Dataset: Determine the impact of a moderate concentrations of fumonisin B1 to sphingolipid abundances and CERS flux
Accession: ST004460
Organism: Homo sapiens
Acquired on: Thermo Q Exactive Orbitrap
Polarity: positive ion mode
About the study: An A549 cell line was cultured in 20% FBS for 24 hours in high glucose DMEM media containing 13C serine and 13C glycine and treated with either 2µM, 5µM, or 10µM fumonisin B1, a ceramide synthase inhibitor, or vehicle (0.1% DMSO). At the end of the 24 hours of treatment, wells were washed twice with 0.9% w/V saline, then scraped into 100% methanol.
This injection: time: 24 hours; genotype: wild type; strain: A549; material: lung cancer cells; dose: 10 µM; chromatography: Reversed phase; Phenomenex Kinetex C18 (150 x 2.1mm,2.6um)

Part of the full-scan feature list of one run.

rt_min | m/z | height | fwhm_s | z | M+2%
11.62 | 683.293 | 1.1e6 | 5 | - | -
11.62 | 1458.045 | 8.8e5 | 6 | - | -
11.62 | 1442.056 | 6.0e5 | 3 | - | -
11.62 | 1444.018 | 5.4e5 | 3 | - | -
11.63 | 744.494 | 1.7e6 | 4 | 1 | -
11.63 | 1482.040 | 1.2e6 | 3 | 1 | 58
11.63 | 805.324 | 1.0e6 | 5 | - | -
11.63 | 1524.139 | 6.9e5 | 3 | 1 | -
11.63 | 788.556 | 5.8e5 | 4 | - | -
11.63 | 1460.056 | 5.6e5 | 4 | - | -
11.63 | 907.610 | 4.1e5 | 4 | - | -
11.64 | 1464.036 | 1.4e6 | 3 | 1 | 47
11.64 | 1462.029 | 1.0e6 | 4 | 1 | -
11.64 | 1572.100 | 6.3e5 | 5 | 1 | -
11.64 | 1480.038 | 5.3e5 | 3 | - | -
11.64 | 1486.954 | 4.3e5 | 5 | - | -
11.64 | 762.505 | 1.6e6 | 5 | 1 | 39
11.64 | 714.542 | 1.2e6 | 9 | 1 | -
11.64 | 1450.121 | 8.6e5 | 6 | 1 | -
11.64 | 1474.124 | 7.5e5 | 2 | 1 | -
11.64 | 648.497 | 3.7e5 | 5 | - | -
11.64 | 632.570 | 2.8e5 | 4 | - | -
11.65 | 1641.168 | 9.4e5 | 4 | - | -
11.65 | 1487.088 | 6.9e5 | 6 | - | -
11.65 | 1462.085 | 6.4e5 | 6 | - | -
11.65 | 731.579 | 4.0e5 | 6 | - | -
11.65 | 816.556 | 3.6e5 | 3 | - | -
11.66 | 658.585 | 1.2e6 | 5 | 1 | -
11.66 | 1468.075 | 5.5e5 | 5 | 1 | -
11.66 | 695.569 | 4.9e5 | 5 | - | -
11.66 | 860.335 | 3.3e5 | 3 | - | -
11.67 | 1578.141 | 1.2e6 | 7 | 1 | -
11.67 | 1072.309 | 1.0e6 | 5 | 1 | 95
11.67 | 489.416 | 5.3e5 | 4 | - | -
11.67 | 1471.939 | 4.5e5 | 4 | - | -
11.68 | 1548.097 | 1.3e6 | 10 | 1 | -
11.68 | 754.575 | 1.1e6 | 5 | 1 | -
11.68 | 846.541 | 1.0e6 | 6 | 1 | -
11.68 | 1640.166 | 8.3e5 | 6 | - | -
11.68 | 1489.100 | 8.2e5 | 9 | - | -
11.68 | 917.613 | 7.4e5 | 4 | - | -
11.68 | 1101.313 | 6.8e5 | 4 | 2 | -
11.68 | 1642.171 | 5.7e5 | 5 | - | -
11.68 | 1438.125 | 4.8e5 | 3 | - | -
11.68 | 909.619 | 4.2e5 | 8 | - | -
11.68 | 1561.107 | 3.9e5 | 7 | - | -
11.69 | 1509.162 | 1.5e6 | 5 | 1 | -
11.69 | 730.574 | 9.7e5 | 6 | - | -
11.69 | 1598.115 | 7.1e5 | 4 | 1 | 71
11.69 | 1530.092 | 6.4e5 | 6 | 1 | -
11.69 | 1483.147 | 5.1e5 | 5 | 1 | -
11.69 | 1557.110 | 5.1e5 | 4 | - | -
11.69 | 1463.087 | 4.8e5 | 6 | - | -
11.69 | 814.526 | 4.0e5 | 4 | - | -
11.69 | 1491.058 | 3.5e5 | 6 | - | -
11.70 | 1497.164 | 1.6e6 | 5 | 1 | 86
11.70 | 1535.177 | 1.1e6 | 5 | 1 | 55
11.70 | 1103.314 | 7.2e5 | 2 | - | -
11.70 | 812.522 | 5.0e5 | 6 | - | -
11.70 | 1485.064 | 4.2e5 | 5 | - | -
11.70 | 789.558 | 4.0e5 | 8 | - | -
11.70 | 931.611 | 3.7e5 | 5 | - | -
11.70 | 1502.196 | 3.2e5 | 4 | - | -
11.71 | 1533.159 | 1.2e6 | 5 | - | -
11.71 | 608.512 | 5.6e5 | 3 | - | -
11.71 | 1467.117 | 5.1e5 | 6 | - | -
11.71 | 1524.142 | 5.0e5 | 4 | - | -
11.71 | 771.514 | 3.9e5 | 7 | - | -
11.71 | 698.513 | 1.5e6 | 7 | 1 | 36
11.71 | 1527.113 | 1.3e6 | 8 | - | -
11.71 | 563.504 | 1.2e6 | 6 | - | -
11.71 | 812.598 | 1.1e6 | 7 | - | -
11.71 | 842.591 | 6.1e5 | 6 | 1 | -
11.72 | 778.575 | 9.1e5 | 7 | - | -
11.72 | 1558.072 | 7.1e5 | 3 | 1 | -
11.72 | 932.614 | 6.9e5 | 5 | 1 | -
11.72 | 1495.094 | 4.2e5 | 3 | - | -
11.73 | 1605.169 | 7.6e5 | 6 | - | -
11.73 | 930.608 | 5.5e5 | 7 | - | -
11.73 | 1463.127 | 4.7e5 | 7 | - | -
11.73 | 1563.121 | 3.9e5 | 4 | - | -
11.73 | 804.493 | 2.8e5 | 5 | - | -
11.73 | 684.203 | 2.5e5 | 5 | - | -
11.74 | 1532.068 | 1.7e6 | 5 | 1 | -
11.74 | 1510.075 | 1.1e6 | 5 | 1 | -
11.74 | 719.606 | 8.6e5 | 3 | 1 | 95
11.74 | 839.632 | 6.0e5 | 4 | 1 | -
11.74 | 564.507 | 5.2e5 | 6 | - | -
11.74 | 1484.061 | 5.0e5 | 4 | - | -
11.74 | 624.418 | 4.6e5 | 5 | - | -
11.74 | 1192.803 | 3.3e5 | 2 | - | -
11.74 | 1518.078 | 3.2e5 | 4 | - | -
11.75 | 845.601 | 1.4e6 | 7 | - | -
11.75 | 846.602 | 1.2e6 | 13 | - | -
11.75 | 858.280 | 1.2e6 | 15 | - | -
11.75 | 1508.065 | 6.6e5 | 5 | 1 | -
11.75 | 908.616 | 5.3e5 | 10 | - | -
11.75 | 722.305 | 4.4e5 | 4 | - | -
11.75 | 1440.043 | 3.7e5 | 4 | 1 | -
11.76 | 602.523 | 1.5e6 | 7 | - | -
11.76 | 738.542 | 1.3e6 | 7 | 1 | -
11.76 | 533.493 | 7.3e5 | 5 | - | -
11.76 | 843.309 | 6.6e5 | 3 | - | -
11.76 | 503.431 | 4.4e5 | 11 | - | -
11.77 | 668.619 | 8.2e5 | 6 | - | -
11.77 | 1464.138 | 7.5e5 | 3 | 1 | -
11.77 | 1643.183 | 6.8e5 | 10 | - | -
11.77 | 710.306 | 5.8e5 | 4 | - | -
11.77 | 559.494 | 3.2e5 | 4 | - | -
11.78 | 837.610 | 1.6e6 | 10 | - | -
11.78 | 753.588 | 1.1e6 | 4 | 1 | 53
11.78 | 847.605 | 7.3e5 | 7 | - | -
11.78 | 1538.117 | 6.4e5 | 4 | - | -
11.78 | 1583.174 | 3.9e5 | 3 | - | -
11.78 | 1602.141 | 3.9e5 | 3 | - | -
11.78 | 1462.123 | 3.5e5 | 5 | - | -
11.78 | 1580.164 | 1.4e6 | 6 | 1 | -
11.78 | 1619.179 | 9.5e5 | 8 | 1 | -
11.78 | 822.542 | 9.2e5 | 7 | 1 | -
11.78 | 1506.903 | 9.0e5 | 5 | 1 | 66
11.78 | 940.683 | 5.6e5 | 10 | 1 | -
11.78 | 1606.179 | 5.2e5 | 8 | - | -
11.78 | 854.247 | 4.6e5 | 3 | - | -
11.78 | 696.495 | 4.6e5 | 6 | - | -
11.78 | 534.496 | 3.8e5 | 5 | - | -
11.78 | 603.525 | 2.7e5 | 4 | - | -
11.79 | 1281.842 | 1.2e6 | 4 | 1 | 62
11.79 | 1490.155 | 7.0e5 | 6 | - | -
11.79 | 633.582 | 5.6e5 | 9 | - | -
11.79 | 779.578 | 3.9e5 | 13 | - | -
11.80 | 723.661 | 9.3e5 | 4 | 1 | -
11.81 | 1476.099 | 1.1e6 | 4 | 1 | -
11.81 | 1524.139 | 8.3e5 | 5 | - | -
11.81 | 1556.108 | 4.4e5 | 3 | 1 | -
11.81 | 1284.853 | 4.2e5 | 4 | - | -
11.81 | 538.520 | 4.0e5 | 6 | - | -
11.82 | 741.560 | 1.4e6 | 8 | - | -
11.82 | 1450.123 | 1.3e6 | 4 | 1 | -
11.82 | 520.509 | 9.7e5 | 5 | 1 | -
11.82 | 1408.076 | 8.5e5 | 4 | 1 | 70
11.82 | 651.535 | 8.1e5 | 7 | 1 | -
11.82 | 778.538 | 6.0e5 | 14 | - | -
11.82 | 1485.158 | 5.3e5 | 5 | 1 | -
11.82 | 1603.146 | 4.4e5 | 4 | - | -
11.82 | 1466.172 | 3.6e5 | 3 | - | -
11.83 | 589.520 | 1.6e6 | 5 | 1 | -
11.83 | 885.620 | 1.0e6 | 7 | - | -
11.83 | 779.542 | 5.5e5 | 4 | - | -
11.83 | 816.554 | 5.1e5 | 3 | - | -
11.83 | 913.281 | 4.3e5 | 2 | - | -
11.83 | 912.288 | 3.4e5 | 5 | - | -
11.84 | 1466.111 | 1.2e6 | 5 | 1 | -
11.84 | 818.592 | 9.3e5 | 6 | 1 | -
11.84 | 1464.101 | 8.3e5 | 3 | 1 | -
11.84 | 894.257 | 7.9e5 | 8 | - | -
11.84 | 1520.105 | 6.4e5 | 3 | 1 | 92
11.84 | 1525.142 | 6.4e5 | 7 | - | -
11.84 | 1514.059 | 6.2e5 | 5 | 1 | -
11.84 | 859.283 | 5.2e5 | 6 | - | -
11.84 | 1497.053 | 7.1e5 | 2 | 1 | -
11.84 | 1496.049 | 4.6e5 | 4 | - | -
11.84 | 697.477 | 4.2e5 | 4 | - | -
11.84 | 409.383 | 3.9e5 | 2 | - | -
11.84 | 634.586 | 3.1e5 | 7 | - | -
11.85 | 884.617 | 1.6e6 | 6 | - | -
11.85 | 821.602 | 1.5e6 | 6 | - | -
11.85 | 891.301 | 1.4e6 | 4 | - | -
11.85 | 1516.066 | 1.0e6 | 4 | 1 | 77
11.85 | 1550.154 | 7.1e5 | 3 | 1 | -
11.85 | 828.590 | 6.1e5 | 6 | - | -
11.85 | 371.315 | 5.2e5 | 22 | - | -
11.85 | 1538.155 | 4.0e5 | 4 | 1 | -
11.85 | 378.212 | 3.5e5 | 4 | - | -
11.86 | 874.275 | 1.6e6 | 4 | 1 | -
11.86 | 863.306 | 1.3e6 | 4 | 1 | -
11.86 | 1532.107 | 1.2e6 | 5 | 1 | -
11.86 | 1490.114 | 1.2e6 | 10 | 1 | -
11.86 | 551.504 | 1.0e6 | 4 | - | -
11.86 | 911.284 | 9.3e5 | 6 | - | -
11.86 | 1490.907 | 6.8e5 | 3 | 1 | -
11.86 | 896.255 | 6.2e5 | 3 | - | -
11.86 | 1435.095 | 5.6e5 | 5 | - | -
11.86 | 794.628 | 5.2e5 | 3 | - | -
11.86 | 385.274 | 3.9e5 | 5 | - | -
11.87 | 613.519 | 1.3e6 | 3 | - | -
11.87 | 1490.058 | 1.1e6 | 3 | 1 | -
11.87 | 552.507 | 6.0e5 | 4 | - | -
11.87 | 1620.188 | 5.0e5 | 3 | - | -
11.87 | 1457.075 | 4.9e5 | 6 | - | -
11.87 | 1472.099 | 4.5e5 | 3 | - | -
11.87 | 444.420 | 4.4e5 | 5 | - | -
11.87 | 1583.128 | 3.3e5 | 2 | - | -
11.88 | 1496.105 | 1.2e6 | 5 | 1 | 69
11.88 | 1476.139 | 9.1e5 | 5 | 1 | -
11.88 | 1442.098 | 8.8e5 | 3 | 1 | -
11.88 | 1576.170 | 8.1e5 | 3 | - | -
11.88 | 759.630 | 4.1e5 | 2 | - | -
11.89 | 1558.121 | 1.4e6 | 4 | 1 | 91
11.89 | 361.274 | 1.3e6 | 5 | - | -
11.89 | 364.261 | 1.2e6 | 5 | - | -
11.89 | 1480.070 | 8.8e5 | 4 | - | -
11.89 | 757.623 | 7.4e5 | 6 | - | -
11.90 | 1506.088 | 1.2e6 | 4 | - | -
11.90 | 1597.188 | 1.1e6 | 3 | - | -
11.91 | 1492.118 | 1.6e6 | 5 | 1 | -
11.91 | 1462.110 | 1.6e6 | 8 | - | -
11.91 | 484.282 | 9.1e5 | 7 | - | -
11.91 | 1583.182 | 7.5e5 | 4 | - | -
11.91 | 1883.430 | 1.7e6 | 4 | - | -
11.91 | 1864.900 | 1.4e6 | 2 | - | -
11.91 | 723.494 | 1.2e6 | 4 | - | -
11.91 | 1424.049 | 6.0e5 | 4 | - | -
11.91 | 559.508 | 5.9e5 | 7 | - | -
11.92 | 1865.398 | 1.4e6 | 3 | - | -
11.92 | 1507.092 | 1.3e6 | 5 | - | -
11.92 | 1265.845 | 1.1e6 | 4 | 1 | 59
11.93 | 2280.745 | 1.7e6 | 3 | - | -
11.93 | 1582.179 | 1.2e6 | 5 | - | -
11.93 | 760.808 | 6.4e5 | 4 | - | -
11.93 | 706.516 | 5.4e5 | 4 | - | -
11.94 | 1442.059 | 1.7e6 | 5 | 1 | 98
11.94 | 1503.118 | 1.6e6 | 3 | - | -
11.94 | 1882.927 | 1.4e6 | 3 | 1 | -
11.94 | 760.866 | 1.1e6 | 5 | - | -
11.94 | 1332.161 | 1.0e6 | 4 | - | -
11.95 | 1900.955 | 1.7e6 | 4 | 1 | -
11.95 | 771.575 | 1.4e6 | 6 | 2 | -
11.95 | 2300.873 | 9.0e5 | 3 | - | -
11.95 | 1912.443 | 7.9e5 | 4 | - | -
11.96 | 1152.870 | 1.6e6 | 3 | - | -
11.96 | 1541.862 | 1.2e6 | 5 | 1 | -
11.96 | 818.639 | 8.3e5 | 9 | - | -
11.96 | 535.558 | 8.2e5 | 6 | - | -
11.96 | 586.528 | 6.4e5 | 4 | - | -
11.96 | 552.562 | 6.1e5 | 7 | - | -
11.98 | 729.553 | 1.5e6 | 5 | - | -
11.98 | 1476.074 | 1.2e6 | 6 | 1 | -
11.98 | 691.599 | 1.1e6 | 3 | - | -
11.98 | 1436.072 | 1.1e6 | 3 | - | -
11.99 | 1500.089 | 1.3e6 | 5 | 1 | -
11.99 | 1147.328 | 1.0e6 | 3 | 1 | -
11.99 | 1440.084 | 9.9e5 | 3 | - | -
11.99 | 392.191 | 9.3e5 | 6 | - | -
11.99 | 741.525 | 8.1e5 | 8 | - | -
12.00 | 579.526 | 1.1e6 | 6 | - | -
12.01 | 688.528 | 1.6e6 | 4 | 1 | -
12.01 | 731.578 | 1.3e6 | 6 | - | -
12.01 | 1555.596 | 1.3e6 | 3 | 1 | -
12.01 | 812.273 | 1.2e6 | 4 | - | -
12.01 | 757.557 | 8.1e5 | 6 | - | -
12.02 | 910.633 | 1.6e6 | 5 | 1 | -
12.02 | 1569.609 | 1.0e6 | 3 | - | -
12.02 | 817.592 | 1.0e6 | 3 | - | -
12.02 | 314.305 | 8.9e5 | 5 | - | -
12.02 | 742.526 | 8.1e5 | 4 | - | -
12.03 | 756.591 | 9.8e5 | 11 | - | -
12.03 | 826.618 | 9.7e5 | 4 | - | -
12.03 | 706.539 | 7.9e5 | 17 | - | -
12.04 | 754.569 | 1.7e6 | 3 | - | -
12.04 | 848.618 | 1.3e6 | 7 | 1 | -
12.04 | 1592.237 | 6.5e5 | 3 | - | -
12.05 | 665.583 | 4.7e5 | 7 | - | -
12.05 | 856.583 | 1.1e6 | 6 | - | -
12.05 | 1462.086 | 9.2e5 | 4 | 1 | -
12.05 | 1524.137 | 8.6e5 | 7 | - | -
12.05 | 1562.150 | 7.8e5 | 10 | - | -
12.05 | 1911.942 | 5.2e5 | 5 | - | -
12.06 | 620.567 | 1.6e6 | 4 | 1 | -
12.06 | 1584.195 | 1.2e6 | 12 | - | -
12.06 | 1552.130 | 1.1e6 | 9 | 1 | -
12.06 | 1551.198 | 6.9e5 | 5 | - | -
12.06 | 633.619 | 5.6e5 | 5 | - | -
12.08 | 1465.045 | 5.4e5 | 3 | - | -
12.08 | 754.556 | 5.0e5 | 4 | - | -
12.09 | 1646.210 | 9.0e5 | 6 | - | -
12.09 | 623.386 | 8.4e5 | 3 | - | -
12.09 | 547.400 | 8.3e5 | 6 | - | -
12.10 | 762.544 | 1.3e6 | 4 | 1 | 39
12.10 | 712.609 | 1.1e6 | 5 | 1 | -
12.10 | 1498.110 | 9.6e5 | 9 | - | -
12.10 | 580.603 | 8.7e5 | 4 | - | -
12.10 | 587.552 | 8.4e5 | 4 | - | -
12.10 | 563.576 | 7.6e5 | 5 | - | -
12.10 | 679.449 | 6.5e5 | 7 | - | -
12.10 | 1495.144 | 4.5e5 | 3 | - | -
12.10 | 1939.429 | 3.6e5 | 6 | - | -
12.11 | 714.544 | 9.1e5 | 8 | 1 | -
12.11 | 1605.164 | 7.7e5 | 8 | - | -
12.11 | 341.305 | 7.0e5 | 4 | - | -
12.11 | 1577.132 | 5.7e5 | 5 | - | -
12.12 | 1585.200 | 1.2e6 | 7 | - | -
12.12 | 814.613 | 1.2e6 | 4 | - | -
12.12 | 1519.148 | 9.4e5 | 16 | - | -
12.12 | 848.557 | 5.8e5 | 5 | - | -
12.12 | 2282.666 | 5.7e5 | 4 | 1 | -
12.12 | 1529.176 | 4.5e5 | 3 | - | -
12.12 | 605.552 | 3.9e5 | 4 | - | -
12.12 | 1647.215 | 7.5e5 | 8 | - | -
12.12 | 2291.667 | 6.3e5 | 4 | - | -
12.12 | 1603.147 | 5.9e5 | 2 | 1 | -
12.12 | 1493.077 | 5.7e5 | 7 | - | -
12.12 | 949.284 | 5.5e5 | 3 | - | -
12.12 | 2307.664 | 5.3e5 | 4 | 1 | 101
12.12 | 2286.668 | 4.3e5 | 3 | - | -
12.12 | 773.615 | 3.7e5 | 5 | - | -
12.12 | 1558.084 | 3.7e5 | 3 | 1 | -
12.12 | 1931.916 | 3.4e5 | 3 | - | -
12.12 | 660.309 | 2.6e5 | 5 | - | -
12.13 | 1560.093 | 1.1e6 | 5 | 1 | -
12.13 | 1479.158 | 9.8e5 | 3 | - | -
12.13 | 806.607 | 7.4e5 | 11 | - | -
12.13 | 1525.140 | 7.1e5 | 6 | - | -
12.13 | 1506.090 | 5.5e5 | 3 | 1 | -
12.13 | 822.755 | 4.0e5 | 5 | - | -
12.14 | 1518.086 | 1.1e6 | 4 | 1 | -
12.14 | 1508.100 | 1.0e6 | 4 | 1 | -
12.14 | 932.259 | 7.3e5 | 4 | - | -
12.14 | 818.570 | 6.6e5 | 5 | - | -
12.14 | 1502.111 | 6.3e5 | 8 | 1 | -
12.14 | 1940.430 | 3.9e5 | 4 | - | -
12.14 | 679.538 | 3.6e5 | 2 | - | -
12.15 | 772.613 | 1.5e6 | 6 | - | -
12.15 | 887.636 | 1.1e6 | 6 | 1 | -
12.15 | 1508.192 | 5.5e5 | 5 | - | -
12.15 | 536.166 | 3.9e5 | 6 | - | -
12.16 | 886.633 | 1.1e6 | 14 | - | -
12.16 | 1480.168 | 8.3e5 | 6 | - | -
12.16 | 597.525 | 4.9e5 | 6 | - | -
12.16 | 612.182 | 4.0e5 | 7 | - | -
12.16 | 807.574 | 3.4e5 | 3 | - | -
12.18 | 1606.169 | 8.9e5 | 7 | 1 | 52
12.18 | 1546.113 | 3.6e5 | 5 | - | -
12.18 | 517.447 | 3.3e5 | 17 | - | -
12.19 | 1495.189 | 6.7e5 | 5 | 1 | -
12.19 | 799.545 | 4.3e5 | 6 | - | -
12.19 | 680.551 | 4.2e5 | 3 | - | -
12.19 | 958.275 | 2.4e5 | 3 | - | -
12.19 | 756.556 | 1.1e6 | 6 | - | -
12.19 | 817.589 | 5.7e5 | 9 | - | -
12.20 | 1507.189 | 1.1e6 | 6 | - | -
12.20 | 1539.209 | 9.4e5 | 4 | 1 | 44
12.20 | 1610.212 | 7.3e5 | 4 | 1 | 51
12.20 | 1565.125 | 6.6e5 | 8 | 1 | 55
12.20 | 1524.181 | 5.9e5 | 5 | 1 | -
12.20 | 678.545 | 5.6e5 | 4 | - | -
12.20 | 1513.957 | 4.3e5 | 4 | 1 | -
12.21 | 1565.227 | 1.6e6 | 4 | 1 | 57
12.21 | 1586.210 | 1.0e6 | 5 | 1 | 39
12.21 | 1615.244 | 8.8e5 | 4 | 1 | 58
12.21 | 801.648 | 8.2e5 | 4 | 1 | -
12.21 | 1494.183 | 7.3e5 | 4 | - | -
12.21 | 1499.216 | 7.2e5 | 4 | 1 | -
12.21 | 1558.260 | 6.3e5 | 4 | 1 | 86
12.21 | 1508.147 | 6.0e5 | 5 | 1 | -
12.21 | 1648.222 | 6.0e5 | 9 | - | -
12.21 | 816.552 | 5.8e5 | 6 | - | -
12.21 | 1551.199 | 4.7e5 | 6 | - | -
12.21 | 1625.224 | 3.9e5 | 3 | - | -
12.21 | 1537.192 | 3.8e5 | 3 | - | -
12.21 | 790.572 | 3.7e5 | 4 | - | -
12.22 | 1553.228 | 1.4e6 | 5 | 1 | 51
12.22 | 1591.241 | 1.0e6 | 4 | 1 | -
12.22 | 1556.201 | 1.0e6 | 4 | 1 | -
12.22 | 1530.189 | 9.4e5 | 4 | 1 | -
12.22 | 1512.138 | 9.1e5 | 9 | - | -
12.22 | 1511.181 | 6.7e5 | 3 | 1 | 94
12.22 | 754.537 | 6.1e5 | 6 | 1 | -
12.22 | 1516.212 | 5.5e5 | 3 | 1 | -
12.22 | 874.632 | 4.1e5 | 13 | - | -
12.22 | 1465.178 | 3.5e5 | 4 | - | -
12.22 | 1501.141 | 3.5e5 | 3 | - | -
12.23 | 585.525 | 1.1e6 | 6 | 1 | -
12.23 | 1470.091 | 9.5e5 | 5 | - | -
12.23 | 1523.221 | 8.6e5 | 4 | 1 | 81
12.23 | 807.610 | 4.9e5 | 8 | - | -
12.23 | 810.756 | 4.8e5 | 8 | - | -
12.23 | 1604.248 | 2.9e5 | 4 | - | -
12.23 | 1466.143 | 2.7e5 | 5 | - | -
12.24 | 1481.172 | 1.7e6 | 5 | 1 | 63
12.24 | 811.659 | 1.4e6 | 7 | - | -
12.24 | 764.560 | 1.4e6 | 7 | 1 | -
12.24 | 1519.190 | 7.3e5 | 4 | - | -
12.24 | 1448.098 | 6.4e5 | 6 | 1 | -
12.24 | 1446.087 | 5.7e5 | 8 | - | -
12.25 | 828.643 | 1.4e6 | 5 | - | -
12.25 | 1476.140 | 1.1e6 | 4 | 1 | 86
12.25 | 1488.136 | 1.1e6 | 10 | 1 | 100
12.25 | 1439.123 | 1.0e6 | 4 | 1 | 40
12.25 | 1428.078 | 9.0e5 | 4 | 1 | 73
12.25 | 646.582 | 8.8e5 | 5 | 1 | -
12.25 | 364.261 | 7.6e5 | 5 | - | -
12.25 | 822.629 | 5.6e5 | 12 | - | -
12.25 | 875.636 | 4.1e5 | 2 | - | -
12.25 | 1472.100 | 1.5e6 | 6 | 1 | 69
12.25 | 1619.592 | 1.0e6 | 5 | 1 | -
12.25 | 1446.131 | 8.8e5 | 3 | 1 | -
12.25 | 696.651 | 8.1e5 | 7 | 1 | -
12.25 | 1641.575 | 7.5e5 | 5 | - | -
12.25 | 1436.100 | 6.9e5 | 6 | - | -
12.25 | 865.643 | 6.1e5 | 9 | - | -
